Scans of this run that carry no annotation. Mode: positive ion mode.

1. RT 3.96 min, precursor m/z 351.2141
351.2152(93) / 349.1944(100) / 349.1660(41) / 313.2121(35) / 303.1811(33) / 291.2411(51) / 291.1664(42) / 239.2803(36) / 239.1326(33) / 125.9648(31)

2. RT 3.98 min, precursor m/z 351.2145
351.2185(100) / 349.2013(23) / 349.1579(22) / 285.1794(10) / 274.1167(20) / 251.1223(17) / 241.1526(15) / 238.1025(16) / 139.0661(15) / 75.9792(11)

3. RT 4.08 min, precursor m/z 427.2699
427.2690(100) / 382.0411(33) / 373.2461(33) / 335.2091(39) / 291.1800(35) / 271.1429(42) / 266.2070(35) / 232.0668(41) / 226.9411(40) / 158.9630(33)

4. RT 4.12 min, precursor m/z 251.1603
251.1601(100) / 249.1408(32) / 249.1109(20) / 225.0171(20) / 211.1576(19) / 204.9483(19) / 193.0093(13) / 111.0797(17) / 94.0673(15)

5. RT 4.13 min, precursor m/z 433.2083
433.2112(70) / 431.2256(44) / 389.1734(44) / 312.2159(44) / 311.2170(61) / 297.0677(45) / 293.2088(100) / 235.1939(41) / 112.0193(42) / 102.9323(41)

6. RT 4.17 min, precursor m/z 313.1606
313.1601(100) / 295.2116(13) / 294.2105(11) / 293.2111(12) / 276.8191(18) / 255.2330(13) / 253.0691(12) / 212.2002(15) / 212.1712(12) / 193.1588(14)

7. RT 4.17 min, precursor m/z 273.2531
273.2538(99) / 271.2216(19) / 271.1954(22) / 235.2094(29) / 214.2054(14) / 213.2038(18) / 212.2003(100) / 209.1611(23) / 162.1558(17) / 133.8929(21)

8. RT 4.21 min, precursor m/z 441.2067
441.2083(100) / 424.2292(8) / 370.1606(9) / 344.8904(8) / 327.1140(8) / 267.9958(8) / 224.0389(8) / 153.0959(9) / 146.0689(9) / 121.0392(8)

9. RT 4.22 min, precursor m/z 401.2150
401.2173(100) / 384.2886(38) / 383.2009(43) / 367.2599(40) / 287.2130(31) / 279.0751(36) / 229.1469(38) / 228.1237(35) / 213.1084(32) / 105.0736(38)

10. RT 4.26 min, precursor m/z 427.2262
425.2511(100) / 410.2896(74) / 389.0717(57) / 371.0807(63) / 342.2384(71) / 341.7562(57) / 324.8398(56) / 234.1727(66) / 233.1870(72) / 171.1164(63)

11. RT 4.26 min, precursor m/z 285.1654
285.1674(100) / 283.1492(13) / 283.1164(11) / 277.3061(13) / 265.1366(16) / 247.0672(11) / 243.2281(15) / 226.0545(10) / 203.0949(12) / 145.0246(11)

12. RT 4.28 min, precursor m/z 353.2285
353.2317(100) / 351.2412(10) / 310.1516(11) / 309.1849(8) / 305.1457(11) / 303.2053(10) / 247.0827(9) / 241.1342(13) / 219.1506(9) / 134.1532(9)

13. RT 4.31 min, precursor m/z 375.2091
375.2124(100) / 373.3151(28) / 373.2351(32) / 345.1419(20) / 319.2322(23) / 259.2101(20) / 249.1298(27) / 218.9208(24) / 176.0591(23) / 113.0709(21)

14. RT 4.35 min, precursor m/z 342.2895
342.2902(100) / 291.2003(36) / 209.0172(28) / 203.1345(33) / 149.0913(45) / 148.0869(35) / 138.0961(29) / 122.0728(60) / 121.0765(32) / 96.0661(35)

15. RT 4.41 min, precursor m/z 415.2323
415.2287(100) / 413.3027(23) / 413.2587(40) / 413.2184(26) / 381.2599(31) / 367.1233(28) / 362.2356(30) / 227.1232(27) / 189.1142(29) / 171.1087(24)

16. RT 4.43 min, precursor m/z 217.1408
217.1429(26) / 200.1416(35) / 199.1345(79) / 171.1362(32) / 171.1060(61) / 153.0853(44) / 135.0842(32) / 125.0961(100) / 107.0874(57) / 97.0969(35)

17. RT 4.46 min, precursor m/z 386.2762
386.2797(100) / 367.2257(14) / 271.1722(14) / 251.1569(16) / 250.1707(15) / 192.1448(15) / 191.8663(17) / 149.1325(15) / 136.0873(26) / 93.9090(13)

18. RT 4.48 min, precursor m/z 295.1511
295.1510(100) / 293.1769(19) / 277.1170(19) / 267.0909(19) / 235.0475(19) / 192.1504(24) / 183.0980(17) / 156.0803(18) / 151.1127(28) / 121.0765(18)

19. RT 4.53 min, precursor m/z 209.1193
207.1768(73) / 207.0623(70) / 193.1284(52) / 191.1861(97) / 184.9712(60) / 181.0537(88) / 180.0855(65) / 178.0932(100) / 135.1094(42)

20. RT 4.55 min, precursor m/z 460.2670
442.2576(55) / 403.6886(56) / 327.2512(62) / 321.2392(100) / 250.1847(49) / 247.1266(49) / 245.1262(59) / 223.1285(57) / 196.1606(55) / 126.0408(70)

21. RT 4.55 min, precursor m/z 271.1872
271.1898(100) / 269.1899(20) / 269.1279(21) / 248.0630(24) / 235.1636(22) / 191.9933(31) / 166.9247(20) / 135.0030(20) / 117.0654(20) / 109.1043(24)

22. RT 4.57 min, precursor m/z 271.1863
269.1476(100) / 251.0877(42) / 229.2369(60) / 229.2083(66) / 225.1637(50) / 165.1270(42) / 161.1336(51) / 123.1175(43) / 109.0981(45) / 109.0440(51)

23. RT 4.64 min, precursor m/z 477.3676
475.1902(33) / 431.2063(32) / 359.1470(34) / 251.1803(78) / 250.1810(100) / 248.2385(44) / 219.2124(34) / 198.8036(34) / 129.9905(41) / 121.0415(32)

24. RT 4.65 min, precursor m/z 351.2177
349.3142(76) / 349.2287(49) / 349.1997(61) / 320.1254(60) / 319.0011(100) / 313.1381(49) / 268.2012(75) / 257.2496(57) / 235.0780(60) / 183.9952(51)

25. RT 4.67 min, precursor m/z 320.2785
320.2763(68) / 309.1325(34) / 303.3058(31) / 302.2676(100) / 289.2710(30) / 266.2524(36) / 254.2355(46) / 240.2264(32) / 239.1018(42) / 129.0505(32)

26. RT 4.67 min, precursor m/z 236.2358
220.2155(100) / 218.1852(53) / 217.1018(47) / 189.0510(70) / 172.9410(68) / 127.0214(60) / 109.0959(76) / 99.8879(94)

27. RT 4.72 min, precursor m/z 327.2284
325.2336(54) / 325.1989(61) / 285.2860(70) / 284.1087(48) / 181.1637(54) / 167.1049(46) / 148.0749(48) / 147.0710(61) / 130.0481(100) / 128.0082(59)

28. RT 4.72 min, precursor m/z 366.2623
336.9096(91) / 299.2126(78) / 279.1754(69) / 269.1313(100) / 262.2120(85) / 259.1335(75) / 241.0665(71) / 220.0770(71) / 207.0940(87) / 165.0632(75)

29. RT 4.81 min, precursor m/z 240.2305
240.2328(100) / 237.1699(11) / 225.1785(8) / 206.2068(8) / 187.8543(11) / 182.0861(9) / 147.1245(10) / 145.8333(14) / 111.0776(9) / 95.0835(12)

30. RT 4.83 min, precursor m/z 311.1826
311.1834(100) / 309.2052(18) / 309.1566(9) / 294.8386(13) / 281.2837(9) / 267.9403(9) / 259.1650(11) / 245.0822(10) / 214.2080(11) / 109.0999(9)

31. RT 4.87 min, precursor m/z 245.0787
245.0779(100) / 203.1118(4) / 196.7966(4) / 193.2196(4) / 185.2094(6) / 183.0839(4) / 170.9576(5) / 153.0960(6) / 144.9694(4) / 141.0943(5)

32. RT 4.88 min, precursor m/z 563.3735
563.3781(100) / 561.3443(30) / 522.0099(13) / 498.9651(16) / 371.1495(13) / 339.2863(13) / 240.9272(13) / 234.9041(15) / 150.0918(12) / 148.9163(16)

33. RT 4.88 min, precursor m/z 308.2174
308.2194(100) / 306.1617(22) / 299.1090(19) / 269.0755(19) / 253.1925(21) / 249.1487(24) / 147.1196(22) / 134.1072(28) / 113.0603(18) / 107.0826(21)

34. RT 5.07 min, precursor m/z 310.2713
310.2689(100) / 305.9180(22) / 279.0388(17) / 276.1803(16) / 233.2142(16) / 204.0234(21) / 183.1378(15) / 154.0580(14) / 133.1019(17) / 123.1152(25)

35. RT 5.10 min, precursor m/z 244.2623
244.2649(100) / 242.3021(17) / 222.1365(16) / 197.1598(14) / 193.1616(13) / 186.9416(12) / 181.1635(16) / 160.9289(13) / 151.1078(12) / 99.0799(16)

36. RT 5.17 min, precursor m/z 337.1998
337.2035(100) / 335.2209(34) / 300.1425(19) / 291.1935(19) / 255.0866(15) / 240.1647(22) / 220.2509(23) / 189.1276(22) / 105.0696(24) / 95.0641(20)

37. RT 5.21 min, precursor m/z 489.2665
489.2626(100) / 433.2003(14) / 287.1454(13) / 265.1706(13) / 262.1276(15) / 261.1361(14) / 260.1143(14) / 221.1407(13) / 189.1110(14) / 171.1396(14)

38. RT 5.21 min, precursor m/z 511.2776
511.2814(100) / 397.1725(17) / 394.1123(27) / 355.1110(23) / 352.2719(20) / 327.8163(17) / 320.2427(18) / 299.1707(20) / 266.2067(26) / 102.9120(20)

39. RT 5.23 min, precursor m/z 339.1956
339.1956(100) / 337.2328(34) / 319.2318(34) / 313.1518(29) / 278.1149(28) / 251.1347(32) / 218.9029(30) / 207.0935(42) / 147.0712(30) / 95.0154(33)

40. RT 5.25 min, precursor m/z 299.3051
299.3093(100) / 282.2826(59) / 281.2679(33) / 280.2632(48) / 257.2422(21) / 257.0737(21) / 245.2276(22) / 241.2309(21) / 240.2379(48) / 95.0853(27)

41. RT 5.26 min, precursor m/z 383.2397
383.2405(100) / 381.7021(15) / 381.2632(50) / 381.1812(17) / 347.2783(11) / 310.9438(14) / 271.1293(12) / 174.0838(11) / 145.1010(10) / 110.0687(12)

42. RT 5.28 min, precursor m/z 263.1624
263.1627(100) / 261.1329(33) / 261.1108(26) / 247.2046(26) / 243.0740(26) / 229.1379(39) / 223.1044(25) / 218.9383(25) / 119.0830(25) / 117.0545(27)

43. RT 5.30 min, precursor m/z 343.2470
343.2424(40) / 341.2315(75) / 341.1740(29) / 333.1896(34) / 227.1989(100) / 209.1975(55) / 147.0844(34) / 121.0984(31) / 104.0713(30) / 79.9916(50)

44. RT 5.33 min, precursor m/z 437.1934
437.1943(100) / 435.2870(17) / 349.9991(6) / 323.2561(6) / 290.2366(6) / 256.9305(6) / 250.9490(6) / 239.1572(10) / 121.0415(7) / 107.0496(5)

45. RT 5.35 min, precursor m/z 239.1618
239.1608(100) / 237.1483(33) / 206.1553(23) / 197.1512(25) / 179.1385(18) / 164.9402(18) / 161.1409(19) / 153.1316(19) / 153.0935(19) / 129.1522(19)

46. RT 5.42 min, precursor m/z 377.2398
377.2412(100) / 366.2197(6) / 334.3023(6) / 315.0711(5) / 280.0903(5) / 272.2353(5) / 265.1754(10) / 259.1845(6) / 231.1247(5) / 121.0634(6)

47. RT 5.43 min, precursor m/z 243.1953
243.1953(100) / 241.2177(41) / 226.1831(25) / 225.1882(31) / 197.1849(36) / 190.1719(25) / 188.0862(28) / 183.1243(26) / 179.1785(42) / 178.1702(29)

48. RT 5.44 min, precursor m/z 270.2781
270.2782(100) / 268.2603(61) / 255.1820(38) / 239.2033(43) / 229.2180(33) / 195.9209(36) / 181.0509(36) / 135.1163(33) / 135.0029(37) / 121.0962(34)

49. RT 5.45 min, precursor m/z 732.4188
732.4246(100) / 729.3856(36) / 720.4084(22) / 666.3795(24) / 644.8700(23) / 541.2692(22) / 530.3599(21) / 489.2499(20) / 457.1004(28) / 227.1179(33)

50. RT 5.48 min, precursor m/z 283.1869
283.1893(100) / 281.2025(11) / 281.1004(11) / 261.2456(15) / 243.2279(15) / 220.1062(11) / 219.2154(10) / 178.8776(11) / 152.1322(11) / 105.0696(11)

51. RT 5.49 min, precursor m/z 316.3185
316.3179(100) / 314.3402(8) / 313.1944(10) / 301.2148(10) / 301.1743(9) / 299.0642(8) / 298.3281(13) / 244.8852(10) / 229.1922(9) / 188.0671(10)

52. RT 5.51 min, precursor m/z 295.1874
295.1876(100) / 293.2093(17) / 293.1750(13) / 239.1848(12) / 231.2124(13) / 215.1326(13) / 163.1463(20) / 132.8998(13) / 109.1021(12) / 107.0887(12)

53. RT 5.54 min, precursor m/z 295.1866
295.1870(100) / 293.2417(28) / 293.2118(30) / 288.3443(27) / 277.2174(51) / 266.2005(27) / 153.0542(34) / 137.1342(29) / 123.1284(29) / 104.0540(27)

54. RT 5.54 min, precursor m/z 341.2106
341.2096(100) / 339.3157(33) / 339.2561(45) / 338.3050(34) / 311.1830(35) / 308.2978(34) / 303.2400(33) / 281.1806(33) / 280.2736(41) / 145.0988(35)

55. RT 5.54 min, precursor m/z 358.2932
358.2955(100) / 311.1775(32) / 294.2651(34) / 258.8962(27) / 217.1429(28) / 213.9986(26) / 107.0517(29) / 105.0778(25) / 104.0726(31) / 98.9472(26)

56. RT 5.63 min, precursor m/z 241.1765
241.1772(100) / 225.1799(40) / 219.0415(30) / 201.1859(28) / 180.1922(34) / 151.1151(30) / 134.1002(30) / 123.1129(29) / 121.0962(33) / 97.1028(29)

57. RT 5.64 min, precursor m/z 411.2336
411.2360(100) / 409.3004(17) / 409.2898(22) / 393.2793(24) / 366.2081(16) / 289.1220(21) / 267.1136(36) / 138.0193(19) / 123.1151(19) / 91.0572(19)

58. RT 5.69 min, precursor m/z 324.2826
322.2090(100) / 322.1827(73) / 249.8687(56) / 225.0620(55) / 221.1557(77) / 206.0039(64) / 204.0831(72) / 189.1687(72) / 165.1013(64) / 152.1052(75)

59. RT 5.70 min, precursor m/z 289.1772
289.1756(100) / 287.1980(17) / 287.1626(16) / 270.2849(14) / 270.2161(15) / 240.1030(17) / 232.1304(16) / 213.0766(14) / 123.0754(14) / 121.1006(15)

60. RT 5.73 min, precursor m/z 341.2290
341.2293(100) / 339.2450(22) / 333.7095(13) / 326.2978(13) / 299.1691(12) / 298.9714(13) / 283.2939(12) / 282.2846(28) / 129.9543(17) / 106.0502(12)

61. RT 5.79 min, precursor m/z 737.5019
737.5015(100) / 735.4608(8) / 735.4252(11) / 722.8677(11) / 628.3639(9) / 605.3397(9) / 506.8069(9) / 494.1574(9) / 327.1862(8) / 183.2077(10)

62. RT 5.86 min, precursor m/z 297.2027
297.2047(100) / 257.2433(9) / 255.2361(9) / 253.7153(9) / 243.2156(7) / 238.8895(11) / 204.1855(7) / 158.9680(8) / 136.1176(9) / 99.9595(9)

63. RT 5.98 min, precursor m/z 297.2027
297.2032(100) / 295.2261(26) / 271.7002(9) / 257.9779(7) / 257.2464(8) / 256.2323(7) / 251.9431(7) / 165.1704(7) / 161.0526(7) / 108.0838(8)

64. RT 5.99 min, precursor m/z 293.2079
293.2066(100) / 291.1934(44) / 277.2297(27) / 276.2001(30) / 275.2040(29) / 253.0975(33) / 235.0994(28) / 226.9530(30) / 225.1665(25) / 143.0634(24)

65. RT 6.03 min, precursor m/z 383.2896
383.2866(100) / 381.2585(53) / 363.3116(26) / 263.2309(24) / 238.2162(26) / 237.2238(56) / 149.1325(26) / 147.0741(73) / 130.0500(24) / 123.1129(28)

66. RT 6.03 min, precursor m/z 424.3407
424.3382(100) / 422.7385(10) / 421.2013(11) / 357.1487(20) / 356.1808(10) / 355.1562(39) / 331.2161(11) / 324.2622(11) / 277.1534(11) / 129.0753(13)

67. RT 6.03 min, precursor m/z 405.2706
405.2733(100) / 403.2742(10) / 394.9664(9) / 327.2509(11) / 318.1875(8) / 294.2103(9) / 273.0172(8) / 270.2422(10) / 142.9562(9) / 132.9916(10)

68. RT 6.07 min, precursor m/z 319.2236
319.2264(100) / 317.2064(16) / 302.2092(7) / 301.2125(21) / 301.1085(6) / 300.2000(8) / 299.3138(7) / 299.1948(21) / 274.1989(7) / 244.2158(5)

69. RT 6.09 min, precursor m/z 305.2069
305.2108(100) / 303.1981(19) / 287.2871(21) / 267.2013(25) / 265.1848(18) / 256.9844(14) / 247.1638(22) / 223.0984(15) / 191.0950(30) / 113.0327(16)

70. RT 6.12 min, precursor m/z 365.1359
365.1378(100) / 347.2530(7) / 329.9173(7) / 329.2417(7) / 325.1663(8) / 317.2087(15) / 293.7362(8) / 293.6884(7) / 233.8834(7) / 130.0723(8)

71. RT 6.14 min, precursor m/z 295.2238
295.2242(100) / 293.2077(46) / 277.2098(6) / 253.7914(6) / 248.0943(7) / 237.2175(7) / 235.2093(7) / 235.1696(7) / 222.1306(7) / 165.1576(7)

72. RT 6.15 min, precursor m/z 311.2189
311.2188(100) / 309.1285(12) / 286.1146(14) / 216.1205(12) / 205.1991(12) / 160.8354(14) / 135.1186(15) / 129.1228(14) / 103.0717(13) / 93.0700(14)

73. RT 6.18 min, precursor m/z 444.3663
444.3657(100) / 412.2469(16) / 401.2369(21) / 401.1765(23) / 382.1927(18) / 359.1017(22) / 282.1760(25) / 243.1379(21) / 142.9396(17) / 107.0867(20)

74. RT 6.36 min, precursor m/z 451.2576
451.2599(100) / 438.2444(4) / 415.2915(4) / 339.1592(6) / 277.1966(4) / 227.2058(7) / 227.1390(3) / 133.0858(4) / 122.0882(3) / 115.0712(3)

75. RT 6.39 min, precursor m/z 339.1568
339.1570(100) / 324.8504(7) / 324.3249(15) / 294.2992(9) / 293.8828(6) / 268.2991(7) / 247.2110(7) / 193.0398(7) / 142.9382(27) / 90.9661(7)

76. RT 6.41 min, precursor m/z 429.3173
429.3182(89) / 427.3623(62) / 426.3528(100) / 367.2835(35) / 329.1982(33) / 309.2744(28) / 303.8711(19) / 228.2081(18) / 227.2039(26) / 219.1805(19)

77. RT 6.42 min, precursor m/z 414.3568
414.3596(100) / 391.0919(12) / 369.1507(12) / 338.1086(11) / 333.1461(11) / 271.9529(11) / 259.0948(13) / 175.1361(11) / 141.0967(15) / 132.0644(11)

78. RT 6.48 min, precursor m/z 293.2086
293.2076(100) / 291.2162(13) / 291.1926(10) / 291.1454(9) / 277.2197(15) / 273.2014(12) / 272.1858(9) / 242.9361(10) / 159.1763(12) / 158.9679(9)

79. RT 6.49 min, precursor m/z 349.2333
349.2357(100) / 323.1378(8) / 317.8716(8) / 293.2177(10) / 259.2068(8) / 255.2518(8) / 231.2093(8) / 133.0903(7) / 130.9999(9) / 114.9494(7)

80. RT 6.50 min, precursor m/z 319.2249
319.2242(100) / 317.2077(33) / 308.1079(7) / 304.2284(7) / 301.2173(31) / 219.1092(8) / 205.0508(8) / 143.0871(8) / 105.0777(8) / 98.0622(8)

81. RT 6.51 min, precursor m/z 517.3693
517.3660(100) / 515.6267(15) / 514.9583(33) / 514.3530(24) / 514.2808(14) / 485.2825(13) / 449.3370(13) / 301.2226(13) / 281.0770(14) / 221.1171(14)

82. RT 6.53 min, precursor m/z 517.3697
517.3720(90) / 515.2864(50) / 514.9581(100) / 497.2459(43) / 496.3010(81) / 496.0129(61) / 486.7715(92) / 469.9377(46) / 439.9164(41) / 263.1664(50)

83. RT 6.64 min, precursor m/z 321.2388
321.2401(100) / 319.2244(17) / 317.9214(6) / 300.7739(5) / 281.2101(5) / 262.9018(5) / 261.1782(5) / 199.1686(6) / 111.0189(5) / 106.9240(5)

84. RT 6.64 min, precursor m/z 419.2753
419.2762(100) / 416.4165(6) / 403.2527(6) / 383.3509(8) / 374.9860(6) / 339.9813(7) / 199.0843(6) / 197.1122(6) / 171.0669(13) / 155.8318(6)

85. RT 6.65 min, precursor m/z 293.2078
293.2085(100) / 290.8031(11) / 289.1390(11) / 273.2197(11) / 257.9556(11) / 251.2107(14) / 250.2212(15) / 241.1929(11) / 217.1047(10) / 135.1140(13)

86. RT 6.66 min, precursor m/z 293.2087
293.2086(100) / 291.2292(5) / 280.9936(6) / 255.1279(5) / 252.2052(6) / 230.7466(4) / 182.0270(7) / 158.9602(5) / 140.0889(6) / 124.0998(6)

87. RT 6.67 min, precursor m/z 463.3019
463.3017(100) / 461.2755(8) / 438.3732(7) / 425.2835(7) / 416.0947(8) / 368.2753(8) / 332.1985(7) / 249.1769(7) / 244.1164(8) / 165.0879(7)

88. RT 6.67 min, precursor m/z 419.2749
419.2769(100) / 416.1840(13) / 400.2526(12) / 399.4328(16) / 384.3551(13) / 325.2019(12) / 306.3218(14) / 280.1668(13) / 182.0861(12) / 131.0022(14)

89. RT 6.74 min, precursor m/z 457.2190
457.2219(100) / 455.3487(19) / 455.3161(50) / 454.2832(17) / 390.1791(21) / 281.2204(24) / 258.1600(20) / 205.1905(22) / 142.9381(21) / 97.0635(17)

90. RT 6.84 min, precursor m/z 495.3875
495.3878(38) / 493.7853(40) / 493.6002(17) / 493.2844(100) / 429.3147(28) / 342.2455(17) / 335.2506(19) / 257.2444(25) / 213.2150(21) / 133.0872(24)

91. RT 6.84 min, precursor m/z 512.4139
512.4176(88) / 510.8051(34) / 510.2808(31) / 509.9706(43) / 509.7848(52) / 509.2948(100) / 496.3945(38) / 495.3840(46) / 475.8195(27) / 348.2399(43)

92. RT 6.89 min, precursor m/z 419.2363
388.2552(13) / 383.7350(15) / 383.3258(16) / 377.1589(13) / 353.1769(14) / 352.2488(26) / 351.2505(100) / 310.2098(14) / 309.2025(35) / 160.8910(14)

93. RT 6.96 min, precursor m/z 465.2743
465.2731(100) / 463.2653(4) / 462.3362(4) / 353.2653(5) / 352.2488(7) / 351.2498(18) / 348.7340(7) / 340.2563(4) / 255.2246(5) / 224.0508(4)

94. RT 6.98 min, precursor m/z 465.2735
465.2727(100) / 457.4491(13) / 397.2916(16) / 351.2483(38) / 348.7526(17) / 347.2489(14) / 338.2840(15) / 294.1311(13) / 255.2294(28) / 141.0753(16)

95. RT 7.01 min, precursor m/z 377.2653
377.2661(100) / 375.2932(18) / 361.2701(11) / 358.2840(12) / 335.9821(10) / 297.1332(10) / 285.1931(14) / 191.1751(20) / 163.1025(12) / 136.0503(11)

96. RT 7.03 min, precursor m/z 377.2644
377.2635(100) / 375.2776(27) / 338.6650(25) / 309.2095(32) / 308.2757(22) / 251.1192(23) / 206.1982(27) / 203.1430(29) / 111.1133(23) / 78.9129(22)

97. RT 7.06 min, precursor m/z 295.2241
295.2253(100) / 293.2092(49) / 293.1618(30) / 252.2114(27) / 251.2029(32) / 248.8815(24) / 238.0809(23) / 237.2248(19) / 191.1803(19) / 125.0549(22)

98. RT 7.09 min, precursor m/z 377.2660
377.2656(100) / 375.3173(11) / 375.2847(18) / 375.2524(26) / 293.0984(10) / 263.1308(13) / 259.2388(11) / 210.9060(13) / 121.1005(10) / 109.0646(10)

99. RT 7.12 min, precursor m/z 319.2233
319.2209(100) / 317.2724(10) / 317.2071(13) / 317.1271(8) / 283.2737(8) / 279.1685(8) / 275.1955(8) / 252.1296(9) / 226.7432(4) / 226.1532(6)

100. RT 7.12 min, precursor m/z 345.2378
345.2381(100) / 343.2647(21) / 325.2753(28) / 325.1411(21) / 251.2402(60) / 233.2214(34) / 121.0984(38) / 119.0831(27) / 109.1146(24) / 95.9238(23)

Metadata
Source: Homo sapiens
Acquired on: maXis
Preparation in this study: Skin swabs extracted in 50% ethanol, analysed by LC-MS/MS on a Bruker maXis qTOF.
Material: facial skin swab
Time: day 6
Project: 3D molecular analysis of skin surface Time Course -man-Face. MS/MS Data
